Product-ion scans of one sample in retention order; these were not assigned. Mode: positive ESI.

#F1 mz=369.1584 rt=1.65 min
**MAJOR [> 30 %]** 369.1585
**MINOR [≤ 10 %]** 105.0378 / 107.0525 / 121.0725 / 131.0574 / 145.0751 / 157.0782 / 161.0766 / 173.1087 / 175.0866 / 197.1116 / 199.1255 / 247.9184 / 367.1417

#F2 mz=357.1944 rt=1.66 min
**MAJOR [> 30 %]** 355.2136 / 357.1930
**MODERATE [10–30 %]** 111.0488 / 355.1729
**MINOR [≤ 10 %]** 95.0173 / 105.0395 / 109.0329 / 131.0615 / 145.0760 / 171.0597 / 182.0875 / 209.1129 / 301.1339 / 339.1823

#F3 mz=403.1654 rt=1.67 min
**MAJOR [> 30 %]** 303.1069 / 369.1594
**MODERATE [10–30 %]** 109.0345 / 119.0574 / 133.0723 / 145.0754 / 219.0431 / 353.1608 / 371.1358 / 371.1696 / 387.1777 / 401.1865 / 401.2172 / 403.1703

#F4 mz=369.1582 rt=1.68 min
**MAJOR [> 30 %]** 369.1577
**MINOR [≤ 10 %]** 93.0351 / 105.0365 / 109.0343 / 121.0709 / 123.0502 / 131.0571 / 133.0729 / 135.0520 / 137.0666 / 145.0736 / 149.0764 / 157.0763 / 175.0897

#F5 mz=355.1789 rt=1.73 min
**MAJOR [> 30 %]** 355.1779
**MODERATE [10–30 %]** 107.0543 / 123.0510 / 145.0724 / 149.0691 / 201.1057
**MINOR [≤ 10 %]** 119.0560 / 131.0593 / 133.0749 / 147.0895 / 159.0924 / 161.0698 / 185.1151 / 189.1025

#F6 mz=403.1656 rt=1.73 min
**MAJOR [> 30 %]** 369.1582
**MODERATE [10–30 %]** 219.0444 / 257.0624 / 329.1227 / 370.1618 / 371.1407 / 403.1678
**MINOR [≤ 10 %]** 105.0385 / 133.0741 / 161.0736 / 245.0614 / 343.1442 / 401.1834 / 401.2243

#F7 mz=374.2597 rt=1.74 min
**MAJOR [> 30 %]** 374.2606
**MODERATE [10–30 %]** 121.0737 / 133.0739 / 145.0752 / 149.0702 / 159.0915 / 161.0699 / 166.0609 / 169.0786 / 177.0675 / 180.0779 / 315.1444 / 356.2473 / 372.1771

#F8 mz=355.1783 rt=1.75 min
**MAJOR [> 30 %]** 355.1773
**MODERATE [10–30 %]** 149.0694
**MINOR [≤ 10 %]** 83.0128 / 105.0354 / 109.0338 / 111.0127 / 119.0550 / 121.0710 / 133.0732 / 145.0765 / 147.0898 / 157.0780 / 159.0932 / 169.0742

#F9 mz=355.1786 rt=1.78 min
**MAJOR [> 30 %]** 355.1796
**MODERATE [10–30 %]** 157.0754 / 159.0918
**MINOR [≤ 10 %]** 105.0378 / 121.0710 / 131.0569 / 133.0735 / 143.0609 / 145.0750 / 147.0535 / 169.0775 / 175.0896 / 181.0797 / 213.1425

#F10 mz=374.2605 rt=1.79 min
**MAJOR [> 30 %]** 374.2597
**MODERATE [10–30 %]** 119.0549 / 133.0731 / 143.0580 / 157.0753 / 159.0911 / 175.0887 / 177.0682 / 189.0710 / 203.0858 / 209.1116 / 317.1244 / 327.1461 / 372.1779

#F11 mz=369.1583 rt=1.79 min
**MAJOR [> 30 %]** 369.1584
**MINOR [≤ 10 %]** 91.0206 / 107.0540 / 119.0557 / 121.0360 / 131.0586 / 135.0513 / 137.0682 / 145.0736 / 159.0916 / 161.1060 / 175.0903 / 199.1255 / 353.1644

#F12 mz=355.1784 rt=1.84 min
**MAJOR [> 30 %]** 355.1792
**MODERATE [10–30 %]** 93.0368 / 121.0728 / 133.0731 / 157.0762 / 171.0913 / 183.0916
**MINOR [≤ 10 %]** 105.0387 / 107.0551 / 119.0550 / 121.0358 / 145.0753 / 147.0862 / 159.0928

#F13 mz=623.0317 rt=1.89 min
**MAJOR [> 30 %]** 477.9846 / 540.0037 / 623.0311
**MODERATE [10–30 %]** 393.9618 / 413.9709 / 415.9673 / 455.9826 / 475.9902 / 558.0153
**MINOR [≤ 10 %]** 331.9451 / 351.9500 / 353.9468 / 457.9779 / 541.0059

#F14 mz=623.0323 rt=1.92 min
**MAJOR [> 30 %]** 477.9844 / 540.0037 / 623.0320
**MODERATE [10–30 %]** 331.9448 / 393.9627 / 413.9707 / 415.9665 / 455.9826 / 475.9912 / 558.0156
**MINOR [≤ 10 %]** 289.9296 / 290.9142 / 351.9492 / 541.0054

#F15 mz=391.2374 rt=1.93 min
**MAJOR [> 30 %]** 177.0663 / 391.2369
**MODERATE [10–30 %]** 389.1834 / 389.2207
**MINOR [≤ 10 %]** 119.0554 / 121.0350 / 145.0700 / 157.0771 / 159.0927 / 173.1075 / 207.0776 / 331.1743 / 343.1696 / 373.1856

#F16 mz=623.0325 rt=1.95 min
**MAJOR [> 30 %]** 477.9841 / 540.0040 / 623.0314
**MODERATE [10–30 %]** 331.9431 / 393.9632 / 413.9711 / 455.9818 / 475.9896 / 558.0148
**MINOR [≤ 10 %]** 289.9293 / 351.9496 / 415.9667 / 457.9774 / 541.0067

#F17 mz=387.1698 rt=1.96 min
**MAJOR [> 30 %]** 187.0507 / 359.1768 / 385.1893 / 387.1710
**MODERATE [10–30 %]** 105.0388 / 134.0072 / 163.0476 / 313.1269 / 325.1319 / 325.1684 / 341.1682 / 369.1581 / 371.1772 / 385.1512

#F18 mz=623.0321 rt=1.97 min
**MAJOR [> 30 %]** 477.9846 / 540.0039 / 558.0150 / 623.0316
**MODERATE [10–30 %]** 331.9432 / 393.9621 / 413.9699 / 455.9820 / 475.9896
**MINOR [≤ 10 %]** 289.9303 / 351.9502 / 415.9668 / 457.9790 / 541.0071

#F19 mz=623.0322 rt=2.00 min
**MAJOR [> 30 %]** 477.9856 / 540.0035 / 558.0142 / 623.0317
**MODERATE [10–30 %]** 331.9425 / 393.9631 / 413.9698 / 415.9656 / 455.9824 / 475.9906 / 541.0060
**MINOR [≤ 10 %]** 289.9292 / 351.9509 / 457.9775

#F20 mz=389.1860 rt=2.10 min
**MAJOR [> 30 %]** 387.1693 / 389.1853
**MODERATE [10–30 %]** 107.0532 / 159.0555 / 163.0480 / 177.0674 / 341.1645 / 387.2021
**MINOR [≤ 10 %]** 131.0578 / 133.0741 / 183.0950 / 331.1426 / 357.1624 / 371.1762

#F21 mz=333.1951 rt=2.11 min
**MAJOR [> 30 %]** 105.0374 / 107.0541 / 119.0559 / 121.0714 / 131.0576 / 133.0729 / 135.0525 / 143.0587 / 145.0747 / 157.0756 / 159.0917 / 161.0713 / 171.0935 / 183.0941

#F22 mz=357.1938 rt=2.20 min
**MAJOR [> 30 %]** 355.1768 / 355.2116 / 357.1951
**MODERATE [10–30 %]** 145.0759
**MINOR [≤ 10 %]** 91.0203 / 105.0381 / 121.0773 / 133.0754 / 147.0897 / 157.0767 / 159.0933 / 189.0810 / 203.1213 / 301.1616

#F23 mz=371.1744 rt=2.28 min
**MAJOR [> 30 %]** 371.1752
**MODERATE [10–30 %]** 133.0735 / 271.1140 / 327.1479 / 354.1707 / 355.1761 / 369.1562 / 369.1931
**MINOR [≤ 10 %]** 119.0552 / 145.0748 / 149.0701 / 247.9187 / 301.1691 / 341.1590

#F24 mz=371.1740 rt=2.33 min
**MAJOR [> 30 %]** 371.1741
**MODERATE [10–30 %]** 105.0388 / 121.0715 / 133.0732 / 145.0734 / 157.0766 / 171.0925 / 173.1085 / 187.0511 / 189.0686 / 355.1768
**MINOR [≤ 10 %]** 91.0205 / 147.0907 / 369.1935

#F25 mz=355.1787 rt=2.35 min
**MAJOR [> 30 %]** 355.1779
**MINOR [≤ 10 %]** 93.0362 / 95.0527 / 105.0369 / 107.0553 / 119.0569 / 123.0845 / 131.0570 / 133.0718 / 145.0767 / 159.0936 / 163.0887 / 171.0945 / 353.1628

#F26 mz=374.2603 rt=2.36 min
**MAJOR [> 30 %]** 374.2594
**MODERATE [10–30 %]** 107.0543 / 109.0691 / 119.0549 / 121.0710 / 133.0742 / 135.0527 / 147.0884 / 161.0711 / 163.0515 / 173.1087 / 177.0692 / 356.2461 / 372.1768

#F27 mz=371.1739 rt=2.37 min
**MAJOR [> 30 %]** 371.1740
**MODERATE [10–30 %]** 105.0389 / 119.0546 / 121.0709 / 145.0754 / 173.0315 / 257.1006 / 369.1549
**MINOR [≤ 10 %]** 93.0354 / 107.0554 / 147.0548 / 149.0665 / 159.0940 / 189.0709

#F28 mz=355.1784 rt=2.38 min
**MAJOR [> 30 %]** 355.1794
**MODERATE [10–30 %]** 93.0367
**MINOR [≤ 10 %]** 91.0198 / 107.0535 / 119.0565 / 133.0716 / 135.0519 / 145.0760 / 149.0708 / 157.0762 / 171.0928 / 189.0782 / 201.1468 / 353.1607

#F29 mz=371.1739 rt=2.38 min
**MAJOR [> 30 %]** 371.1744
**MODERATE [10–30 %]** 173.0335 / 257.0977 / 369.1600
**MINOR [≤ 10 %]** 105.0370 / 119.0558 / 133.0726 / 147.0906 / 157.0772 / 161.0716 / 187.0493 / 258.1078 / 271.1182 / 369.2019

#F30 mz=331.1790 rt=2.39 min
**MAJOR [> 30 %]** 105.0384 / 119.0557 / 121.0715 / 131.0576 / 133.0729 / 135.0523 / 143.0584 / 145.0749 / 149.0707 / 157.0755 / 159.0920 / 161.0719 / 171.0931 / 177.0679

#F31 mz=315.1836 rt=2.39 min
**MAJOR [> 30 %]** 105.0384 / 107.0534 / 119.0556 / 121.0715 / 131.0578 / 133.0736 / 143.0591 / 145.0748 / 149.0699 / 157.0755 / 159.0903 / 161.0719 / 169.0777 / 177.0686

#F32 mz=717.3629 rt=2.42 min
**MAJOR [> 30 %]** 369.1587 / 370.1652 / 371.1732
**MODERATE [10–30 %]** 257.0988 / 339.1451 / 353.1623 / 354.1680 / 372.1762 / 373.1902
**MINOR [≤ 10 %]** 173.0336 / 189.0671 / 271.1152 / 355.1791 / 717.3640

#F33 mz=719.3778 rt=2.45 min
**MAJOR [> 30 %]** 369.1578 / 370.1653 / 371.1728 / 373.1888
**MODERATE [10–30 %]** 173.0344 / 257.0992 / 339.1451 / 353.1612 / 354.1689 / 372.1772 / 375.2071
**MINOR [≤ 10 %]** 189.0659 / 355.1743 / 374.1941

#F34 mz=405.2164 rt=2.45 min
**MAJOR [> 30 %]** 373.1899 / 405.2167
**MODERATE [10–30 %]** 327.1835 / 374.1909 / 403.2032
**MINOR [≤ 10 %]** 133.0751 / 145.0761 / 147.0549 / 161.0742 / 339.1435 / 357.1586 / 371.1720 / 375.1982 / 389.1886

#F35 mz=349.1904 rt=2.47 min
**MAJOR [> 30 %]** 105.0383 / 107.0534 / 119.0555 / 121.0715 / 131.0574 / 133.0729 / 135.0529 / 143.0585 / 145.0744 / 149.0704 / 157.0761 / 169.0780 / 171.0932 / 177.0688

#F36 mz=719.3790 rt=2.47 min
**MAJOR [> 30 %]** 369.1581 / 370.1638 / 371.1729 / 373.1893
**MODERATE [10–30 %]** 325.1305 / 372.1766 / 375.2050
**MINOR [≤ 10 %]** 257.0998 / 339.1466 / 353.1618 / 354.1682 / 355.1787 / 357.1951 / 374.1895

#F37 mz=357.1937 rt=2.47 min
**MAJOR [> 30 %]** 355.1778 / 357.1932
**MODERATE [10–30 %]** 355.2126
**MINOR [≤ 10 %]** 107.0537 / 119.0561 / 131.0564 / 147.0557 / 149.0713 / 156.0669 / 157.0739 / 161.0721 / 161.1081 / 341.1734 / 342.1940

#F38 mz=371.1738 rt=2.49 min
**MAJOR [> 30 %]** 325.1293
**MODERATE [10–30 %]** 326.1321 / 339.1460 / 371.1748
**MINOR [≤ 10 %]** 173.0343 / 189.0681 / 257.0998 / 301.1305 / 327.1399 / 340.1483 / 341.1613 / 355.1768 / 369.1570

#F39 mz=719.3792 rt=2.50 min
**MAJOR [> 30 %]** 325.1296 / 371.1739
**MODERATE [10–30 %]** 326.1326 / 369.1584 / 370.1630 / 372.1773 / 373.1881
**MINOR [≤ 10 %]** 187.0509 / 339.1466 / 353.1620 / 354.1697 / 360.2049 / 375.2042 / 389.1855

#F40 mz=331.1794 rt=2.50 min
**MAJOR [> 30 %]** 105.0384 / 107.0538 / 119.0556 / 123.0516 / 131.0573 / 133.0728 / 135.0529 / 143.0591 / 145.0747 / 149.0699 / 157.0762 / 159.0916 / 161.0712 / 177.0679

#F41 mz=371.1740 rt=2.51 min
**MAJOR [> 30 %]** 325.1297
**MODERATE [10–30 %]** 326.1337 / 339.1455 / 371.1741
**MINOR [≤ 10 %]** 173.0337 / 187.0507 / 189.0658 / 257.0988 / 327.1409 / 353.1626 / 355.1766 / 369.1594

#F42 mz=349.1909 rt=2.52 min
**MAJOR [> 30 %]** 105.0386 / 119.0553 / 131.0570 / 135.0527 / 143.0584 / 145.0748 / 157.0758 / 159.0921 / 169.0774 / 171.0936 / 173.0732 / 183.0945 / 209.1122 / 211.1286

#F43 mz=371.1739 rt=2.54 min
**MAJOR [> 30 %]** 325.1282 / 371.1742
**MODERATE [10–30 %]** 173.0333 / 257.0982 / 326.1356 / 339.1469 / 369.1582
**MINOR [≤ 10 %]** 121.0718 / 189.0666 / 203.0858 / 327.1412 / 353.1599 / 354.1689 / 355.1814

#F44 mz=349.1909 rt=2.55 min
**MAJOR [> 30 %]** 105.0379 / 107.0536 / 119.0557 / 131.0567 / 133.0728 / 135.0528 / 143.0589 / 145.0745 / 149.0706 / 157.0749 / 159.0916 / 169.0772 / 177.0676 / 183.0941

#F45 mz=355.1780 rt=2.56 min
**MAJOR [> 30 %]** 355.1788
**MODERATE [10–30 %]** 107.0561
**MINOR [≤ 10 %]** 91.0230 / 93.0349 / 105.0370 / 131.0568 / 133.0741 / 143.0590 / 145.0794 / 147.0903 / 151.0861 / 157.0763 / 169.0762 / 173.1098

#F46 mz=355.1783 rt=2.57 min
**MAJOR [> 30 %]** 355.1782
**MINOR [≤ 10 %]** 105.0379 / 119.0561 / 121.0747 / 145.0749 / 147.0512 / 147.0912 / 161.0715 / 173.0746 / 173.1076 / 175.0918 / 177.0679 / 187.0856 / 331.1835

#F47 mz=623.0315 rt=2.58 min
**MAJOR [> 30 %]** 477.9844 / 540.0036 / 623.0312
**MODERATE [10–30 %]** 393.9627 / 413.9714 / 415.9643 / 455.9815 / 475.9888 / 541.0054 / 558.0151
**MINOR [≤ 10 %]** 331.9431 / 351.9501 / 353.9452 / 457.9769

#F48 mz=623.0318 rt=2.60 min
**MAJOR [> 30 %]** 477.9855 / 540.0042 / 623.0312
**MODERATE [10–30 %]** 393.9616 / 413.9693 / 415.9644 / 455.9831 / 475.9898 / 558.0150
**MINOR [≤ 10 %]** 289.9307 / 331.9421 / 351.9496 / 457.9780 / 541.0060

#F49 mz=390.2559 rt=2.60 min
**MAJOR [> 30 %]** 81.0339 / 93.0353 / 107.0532 / 143.0588 / 145.0731 / 157.0765 / 175.0865 / 287.1140 / 303.1426 / 315.1449 / 327.2184 / 331.1392 / 343.1837 / 388.2114

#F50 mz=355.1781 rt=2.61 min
**MAJOR [> 30 %]** 355.1773
**MINOR [≤ 10 %]** 95.0138 / 95.0511 / 105.0374 / 107.0557 / 119.0587 / 135.0499 / 145.0744 / 147.0575 / 147.0912 / 159.0135 / 163.0862 / 175.0924 / 353.1613

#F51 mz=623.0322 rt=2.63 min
**MAJOR [> 30 %]** 477.9839 / 540.0029 / 623.0311
**MODERATE [10–30 %]** 393.9628 / 415.9662 / 455.9823 / 475.9914 / 558.0140
**MINOR [≤ 10 %]** 289.9308 / 331.9435 / 351.9495 / 413.9694 / 457.9788 / 541.0057

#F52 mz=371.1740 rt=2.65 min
**MAJOR [> 30 %]** 313.1288 / 371.1731
**MODERATE [10–30 %]** 314.1323 / 325.1296
**MINOR [≤ 10 %]** 257.0979 / 326.1340 / 339.1452 / 354.1723 / 369.1571

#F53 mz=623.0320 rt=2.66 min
**MAJOR [> 30 %]** 477.9845 / 540.0038 / 623.0322
**MODERATE [10–30 %]** 393.9618 / 413.9696 / 415.9649 / 455.9811 / 475.9899 / 558.0156
**MINOR [≤ 10 %]** 289.9315 / 331.9432 / 351.9512 / 457.9778 / 541.0073

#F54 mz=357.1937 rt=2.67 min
**MAJOR [> 30 %]** 355.1791 / 357.1948
**MODERATE [10–30 %]** 355.2166
**MINOR [≤ 10 %]** 95.0528 / 119.0540 / 121.0711 / 133.0714 / 143.0595 / 145.0739 / 147.0888 / 157.0760 / 159.0910 / 167.0625 / 223.1312

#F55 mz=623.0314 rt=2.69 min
**MAJOR [> 30 %]** 477.9856 / 540.0034 / 623.0316
**MODERATE [10–30 %]** 331.9433 / 393.9620 / 415.9659 / 455.9817 / 475.9890 / 558.0151
**MINOR [≤ 10 %]** 289.9294 / 351.9492 / 413.9705 / 457.9780 / 541.0060

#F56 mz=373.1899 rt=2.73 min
**MAJOR [> 30 %]** 327.1459 / 341.1613 / 373.1892
**MODERATE [10–30 %]** 313.1287 / 325.1291 / 371.1729
**MINOR [≤ 10 %]** 105.0377 / 133.0722 / 145.0752 / 283.1532 / 328.1482 / 339.1439 / 342.1653 / 357.1934

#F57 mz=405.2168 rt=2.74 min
**MAJOR [> 30 %]** 373.1897 / 405.2178
**MODERATE [10–30 %]** 374.1925
**MINOR [≤ 10 %]** 317.1578 / 327.1811 / 339.1497 / 343.1783 / 345.1553 / 345.1887 / 346.1654 / 357.1590 / 375.1936 / 403.1652 / 403.2010

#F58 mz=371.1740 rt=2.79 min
**MAJOR [> 30 %]** 201.0682 / 325.1294 / 339.1450 / 371.1742
**MODERATE [10–30 %]** 313.1280 / 327.1436 / 341.1595 / 369.1936
**MINOR [≤ 10 %]** 147.0520 / 188.0228 / 326.1343 / 340.1474 / 353.1607 / 355.1784

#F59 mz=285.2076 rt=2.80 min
**MAJOR [> 30 %]** 105.0385 / 107.0529 / 119.0563 / 121.0714 / 131.0580 / 133.0737 / 143.0580 / 145.0749 / 157.0773 / 159.0918 / 161.0707 / 171.0949 / 185.1095 / 211.1270

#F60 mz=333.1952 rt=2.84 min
**MAJOR [> 30 %]** 93.0368 / 105.0377 / 107.0540 / 119.0554 / 121.0718 / 133.0731 / 135.0525 / 143.0591 / 145.0748 / 149.0706 / 157.0757 / 159.0916 / 161.0714 / 171.0924

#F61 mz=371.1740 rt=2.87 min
**MAJOR [> 30 %]** 313.1288 / 371.1738
**MODERATE [10–30 %]** 201.0683 / 243.1180 / 325.1661 / 327.1452 / 339.1464 / 356.2486
**MINOR [≤ 10 %]** 187.0513 / 257.0974 / 271.1134 / 341.1614 / 354.1705 / 369.1563

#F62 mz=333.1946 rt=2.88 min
**MAJOR [> 30 %]** 105.0380 / 107.0543 / 119.0554 / 121.0713 / 131.0575 / 133.0733 / 135.0526 / 145.0749 / 147.0906 / 149.0696 / 157.0768 / 159.0915 / 161.0703 / 169.0781

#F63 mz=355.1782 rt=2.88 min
**MAJOR [> 30 %]** 355.1774
**MODERATE [10–30 %]** 121.0724
**MINOR [≤ 10 %]** 95.0513 / 105.0390 / 109.0336 / 119.0554 / 131.0580 / 149.0696 / 153.0675 / 157.0738 / 181.0818 / 183.0947 / 339.1811 / 353.1589

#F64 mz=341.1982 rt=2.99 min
**MAJOR [> 30 %]** 341.2015
**MODERATE [10–30 %]** 81.0338 / 95.0522 / 105.0372 / 119.0557 / 121.0688 / 131.0591 / 133.0724 / 145.0748 / 159.0908 / 169.0768 / 173.1095 / 225.1432 / 285.2044

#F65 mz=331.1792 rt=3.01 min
**MAJOR [> 30 %]** 93.0371 / 105.0383 / 107.0542 / 119.0560 / 121.0724 / 131.0577 / 133.0737 / 135.0537 / 143.0586 / 145.0748 / 149.0689 / 157.0749 / 159.0931 / 161.0711

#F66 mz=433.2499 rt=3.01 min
**MAJOR [> 30 %]** 433.2494
**MODERATE [10–30 %]** 373.2266
**MINOR [≤ 10 %]** 119.0548 / 121.0349 / 145.0732 / 265.0992 / 315.1176 / 341.1944 / 343.2120 / 374.2263 / 375.2303 / 401.2198 / 403.2368 / 431.2030

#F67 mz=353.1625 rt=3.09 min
**MAJOR [> 30 %]** 353.1627
**MODERATE [10–30 %]** 131.0583 / 133.0724 / 145.0746 / 147.0904 / 161.0707
**MINOR [≤ 10 %]** 105.0383 / 107.0533 / 119.0553 / 121.0723 / 143.0591 / 157.0772 / 169.0805 / 171.0923

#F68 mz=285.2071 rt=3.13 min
**MAJOR [> 30 %]** 105.0379 / 107.0538 / 119.0558 / 121.0716 / 131.0570 / 133.0727 / 145.0752 / 147.0910 / 157.0749 / 159.0926 / 161.0725 / 169.0772 / 185.1096 / 285.2064

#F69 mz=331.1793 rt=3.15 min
**MAJOR [> 30 %]** 105.0375 / 107.0536 / 119.0557 / 131.0574 / 133.0733 / 135.0524 / 143.0587 / 145.0745 / 147.0538 / 149.0700 / 157.0762 / 159.0916 / 171.0935 / 177.0681

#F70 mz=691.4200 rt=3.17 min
**MAJOR [> 30 %]** 357.1941
**MODERATE [10–30 %]** 313.2019 / 355.1783 / 358.1975 / 359.2076 / 375.2055
**MINOR [≤ 10 %]** 314.2047 / 355.2128 / 356.1823 / 356.2158 / 376.2090

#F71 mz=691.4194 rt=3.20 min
**MAJOR [> 30 %]** 341.1981 / 355.1777 / 357.1941
**MODERATE [10–30 %]** 342.2022 / 355.2138 / 358.1973 / 359.2088 / 373.1901
**MINOR [≤ 10 %]** 313.1664 / 313.2020 / 343.2099 / 356.1821 / 371.1732 / 375.2050

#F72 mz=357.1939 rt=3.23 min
**MAJOR [> 30 %]** 355.1787 / 357.1937
**MODERATE [10–30 %]** 313.2015 / 341.1958 / 355.2108
**MINOR [≤ 10 %]** 93.0379 / 105.0392 / 107.0535 / 119.0554 / 133.0735 / 145.0751 / 159.0914 / 313.1659 / 339.1842

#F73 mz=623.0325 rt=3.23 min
**MAJOR [> 30 %]** 477.9857 / 540.0034 / 623.0320
**MODERATE [10–30 %]** 393.9621 / 413.9702 / 415.9664 / 455.9821 / 475.9900 / 558.0160
**MINOR [≤ 10 %]** 289.9296 / 331.9435 / 351.9504 / 457.9782 / 541.0064

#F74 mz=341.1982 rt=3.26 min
**MAJOR [> 30 %]** 341.1986
**MODERATE [10–30 %]** 93.0346 / 95.0521 / 109.0355 / 119.0552 / 133.0727 / 169.0786 / 171.0952 / 183.0990 / 195.0946 / 225.1474 / 339.1838
**MINOR [≤ 10 %]** 187.1264 / 285.2058

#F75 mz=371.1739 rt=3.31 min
**MAJOR [> 30 %]** 369.1581 / 371.1736
**MINOR [≤ 10 %]** 93.0363 / 105.0384 / 119.0556 / 175.0878 / 187.0494 / 287.1152 / 299.1463 / 325.1658 / 329.1980 / 339.1451 / 341.1600 / 355.1800

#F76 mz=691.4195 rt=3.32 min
**MAJOR [> 30 %]** 341.1985 / 357.1944
**MODERATE [10–30 %]** 342.2015 / 343.2123 / 355.1786 / 358.1974 / 373.1891
**MINOR [≤ 10 %]** 344.2177 / 356.1816 / 359.2088 / 371.1742 / 374.1918 / 375.2047 / 375.2412

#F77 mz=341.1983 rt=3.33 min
**MAJOR [> 30 %]** 341.1981
**MINOR [≤ 10 %]** 105.0371 / 107.0545 / 119.0536 / 121.0714 / 133.0714 / 135.0895 / 143.0593 / 145.0756 / 157.0756 / 159.0922 / 161.0730 / 188.0743 / 339.1556

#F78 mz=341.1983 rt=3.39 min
**MAJOR [> 30 %]** 145.0737 / 341.1973
**MODERATE [10–30 %]** 91.0187 / 105.0390 / 119.0550 / 131.0564 / 133.0724 / 149.0699 / 161.0731 / 171.0933 / 267.1965 / 285.2087 / 325.2024 / 339.1816

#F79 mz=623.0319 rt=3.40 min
**MAJOR [> 30 %]** 540.0042 / 623.0322
**MODERATE [10–30 %]** 343.2144 / 393.9622 / 455.9820 / 475.9896 / 477.9848 / 558.0156
**MINOR [≤ 10 %]** 289.9290 / 331.9420 / 351.9489 / 413.9696 / 415.9658 / 541.0062

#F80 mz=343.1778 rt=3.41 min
**MAJOR [> 30 %]** 343.1777
**MINOR [≤ 10 %]** 105.0378 / 107.0545 / 109.0326 / 119.0555 / 131.0577 / 133.0733 / 135.0890 / 145.0733 / 159.0908 / 183.0951 / 185.1103 / 325.2021 / 341.1968

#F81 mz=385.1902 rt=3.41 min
**MAJOR [> 30 %]** 385.1902
**MODERATE [10–30 %]** 299.1129 / 353.1627
**MINOR [≤ 10 %]** 107.0547 / 119.0555 / 121.0710 / 145.0729 / 203.0484 / 287.1123 / 300.1153 / 313.1292 / 327.1451 / 354.1641 / 359.1786

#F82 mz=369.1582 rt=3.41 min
**MAJOR [> 30 %]** 369.1582
**MINOR [≤ 10 %]** 91.0205 / 93.0334 / 105.0379 / 107.0539 / 119.0568 / 121.0728 / 131.0581 / 133.0740 / 145.0750 / 153.0670 / 157.0773 / 167.0448 / 173.1097

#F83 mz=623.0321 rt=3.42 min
**MAJOR [> 30 %]** 540.0029 / 623.0315
**MODERATE [10–30 %]** 393.9628 / 455.9827 / 475.9877 / 477.9849 / 558.0141
**MINOR [≤ 10 %]** 331.9424 / 343.2134 / 351.9517 / 413.9692 / 415.9648 / 457.9786 / 541.0038

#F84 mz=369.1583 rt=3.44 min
**MAJOR [> 30 %]** 369.1576
**MINOR [≤ 10 %]** 105.0376 / 109.0325 / 109.0717 / 119.0562 / 121.0707 / 131.0562 / 133.0730 / 142.0511 / 145.0736 / 147.0901 / 157.0766 / 159.0545 / 161.0708

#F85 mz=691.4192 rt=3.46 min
**MAJOR [> 30 %]** 355.1785 / 357.1939
**MODERATE [10–30 %]** 339.1826 / 343.2142 / 358.1975 / 359.2079
**MINOR [≤ 10 %]** 243.1181 / 325.1660 / 340.1881 / 341.1978 / 356.1819 / 360.2118 / 373.1887 / 375.2414

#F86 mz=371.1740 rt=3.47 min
**MAJOR [> 30 %]** 369.1560 / 371.1722
**MODERATE [10–30 %]** 119.0559 / 133.0733 / 145.0740 / 161.0727 / 171.0936 / 187.0523 / 201.0642 / 329.1964 / 339.1814 / 355.1788
**MINOR [≤ 10 %]** 157.0753 / 273.0956

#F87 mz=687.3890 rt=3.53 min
**MAJOR [> 30 %]** 355.1783 / 357.1939
**MODERATE [10–30 %]** 356.1822 / 358.1969
**MINOR [≤ 10 %]** 339.1822 / 359.2056 / 373.1904

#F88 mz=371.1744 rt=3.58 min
**MAJOR [> 30 %]** 371.1739
**MODERATE [10–30 %]** 119.0554 / 133.0730 / 157.0769 / 190.0383 / 203.0461 / 204.0572 / 259.0771 / 285.1704 / 313.1640 / 341.1655 / 355.1784 / 369.1588 / 369.1977

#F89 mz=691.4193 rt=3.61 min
**MAJOR [> 30 %]** 357.1941
**MODERATE [10–30 %]** 355.1787 / 358.1980
**MINOR [≤ 10 %]** 341.1974 / 343.2139 / 356.1818 / 359.2064 / 361.2254 / 371.1747 / 373.1890

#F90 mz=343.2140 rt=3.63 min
**MAJOR [> 30 %]** 341.1970 / 343.2142
**MODERATE [10–30 %]** 105.0380 / 119.0560 / 121.0716 / 133.0733 / 147.0910 / 157.0768 / 159.0923 / 169.0773 / 171.0934 / 183.0944 / 211.1294 / 267.1992

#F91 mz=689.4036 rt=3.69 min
**MAJOR [> 30 %]** 355.1783 / 357.1940
**MODERATE [10–30 %]** 356.1819 / 358.1976
**MINOR [≤ 10 %]** 311.1496 / 359.2067

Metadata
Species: Sarcophyton glaucum
MS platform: maXis
Study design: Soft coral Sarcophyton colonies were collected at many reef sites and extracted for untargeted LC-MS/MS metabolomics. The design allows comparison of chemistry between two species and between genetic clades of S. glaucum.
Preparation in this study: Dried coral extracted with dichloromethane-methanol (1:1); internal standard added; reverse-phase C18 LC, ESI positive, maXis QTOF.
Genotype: clade D
Latitude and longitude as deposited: 7.21 N, 134.38 E
Extract: dichloromethane-methanol (1:1)
Material: soft coral tissue, dried
Method: C18 reverse phase, ESI positive, maXis
Dataset: Sarcophyton coral samples from Palau
